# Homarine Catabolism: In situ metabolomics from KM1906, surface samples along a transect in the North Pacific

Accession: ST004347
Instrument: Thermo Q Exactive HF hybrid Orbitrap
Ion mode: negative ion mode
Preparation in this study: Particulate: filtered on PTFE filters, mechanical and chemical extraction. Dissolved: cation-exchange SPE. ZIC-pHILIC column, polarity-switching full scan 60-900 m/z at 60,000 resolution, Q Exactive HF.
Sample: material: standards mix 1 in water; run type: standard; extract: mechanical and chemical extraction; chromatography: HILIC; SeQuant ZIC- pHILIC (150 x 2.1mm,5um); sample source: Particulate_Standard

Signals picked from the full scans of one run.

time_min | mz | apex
14.58 | 157.000 | 4.9e4
14.59 | 188.954 | 6.9e4
14.59 | 214.934 | 5.1e4
14.59 | 72.992 | 4.2e4
14.61 | 115.003 | 6.9e4
14.61 | 173.977 | 6.2e4
14.64 | 102.988 | 8.2e4
14.65 | 96.984 | 2.1e5
14.65 | 238.949 | 7.1e4
14.67 | 194.978 | 7.0e4
14.68 | 192.951 | 9.1e4
14.68 | 249.970 | 7.2e4
14.70 | 150.066 | 1.2e5
14.70 | 95.024 | 9.0e4
14.70 | 65.997 | 8.2e4
14.70 | 93.018 | 5.3e4
14.70 | 122.035 | 4.9e4
14.71 | 88.987 | 1.4e5
14.71 | 142.962 | 4.4e4
14.73 | 227.018 | 8.0e4
14.73 | 159.067 | 7.5e4
14.73 | 107.043 | 4.9e4
14.74 | 212.017 | 1.1e5
14.76 | 227.202 | 6.1e4
14.76 | 123.965 | 4.5e4
14.77 | 231.000 | 7.5e4
14.77 | 158.016 | 4.6e4
14.77 | 257.948 | 4.6e4
14.79 | 337.906 | 8.2e4
14.79 | 294.994 | 7.9e4
14.79 | 188.954 | 5.7e4
14.79 | 123.919 | 3.8e4
14.80 | 212.989 | 1.4e5
14.80 | 94.963 | 1.0e5
14.80 | 71.013 | 6.7e4
14.80 | 203.936 | 4.6e4
14.83 | 103.998 | 7.5e4
14.83 | 230.967 | 4.9e4
14.86 | 105.045 | 8.7e4
14.86 | 222.930 | 6.5e4
14.88 | 114.019 | 4.3e4
14.88 | 143.071 | 4.1e4
14.89 | 239.871 | 9.5e4
14.89 | 272.925 | 8.7e4
14.89 | 146.024 | 6.6e4
14.91 | 237.871 | 1.4e5
14.92 | 325.185 | 4.5e4
14.92 | 151.039 | 4.2e4
14.94 | 157.000 | 6.5e4
14.95 | 65.997 | 7.6e4
14.97 | 238.870 | 1.4e5
14.97 | 274.881 | 5.5e4
14.98 | 240.871 | 1.6e5
14.98 | 236.870 | 7.8e4
14.98 | 190.918 | 6.9e4
14.98 | 123.984 | 4.7e4
15.02 | 288.950 | 7.5e4
15.02 | 135.035 | 5.5e4
15.03 | 258.921 | 7.8e4
15.03 | 242.873 | 7.5e4
15.03 | 107.024 | 6.2e4
15.03 | 173.977 | 5.0e4
15.03 | 135.970 | 4.4e4
15.05 | 234.872 | 9.6e4
15.05 | 162.893 | 7.5e4
15.05 | 95.024 | 6.8e4
15.05 | 199.007 | 5.0e4
15.06 | 91.021 | 2.4e5
15.06 | 131.035 | 8.8e4
15.06 | 258.944 | 5.1e4
15.06 | 222.929 | 4.6e4
15.08 | 74.024 | 5.1e4
15.09 | 114.935 | 6.1e4
15.09 | 141.965 | 5.3e4
15.11 | 227.014 | 9.1e4
15.11 | 82.040 | 8.4e4
15.11 | 129.055 | 7.1e4
15.11 | 230.967 | 6.2e4
15.12 | 96.008 | 6.6e4
15.14 | 61.027 | 5.7e4
15.15 | 151.039 | 5.2e4
15.15 | 293.177 | 4.4e4
15.15 | 88.003 | 4.0e4
15.20 | 214.934 | 7.0e4
15.20 | 61.036 | 6.5e4
15.20 | 61.037 | 5.3e4
15.21 | 142.962 | 7.1e4
15.21 | 325.185 | 6.1e4
15.21 | 219.175 | 6.0e4
15.21 | 157.000 | 3.9e4
15.23 | 120.056 | 2.0e5
15.23 | 121.051 | 1.6e5
15.23 | 118.040 | 1.5e5
15.23 | 157.051 | 1.3e5
15.23 | 128.035 | 3.1e4
15.27 | 311.169 | 5.4e4
15.29 | 171.067 | 1.8e5
15.29 | 144.056 | 1.0e5
15.29 | 138.066 | 8.0e4
15.29 | 108.019 | 7.0e4
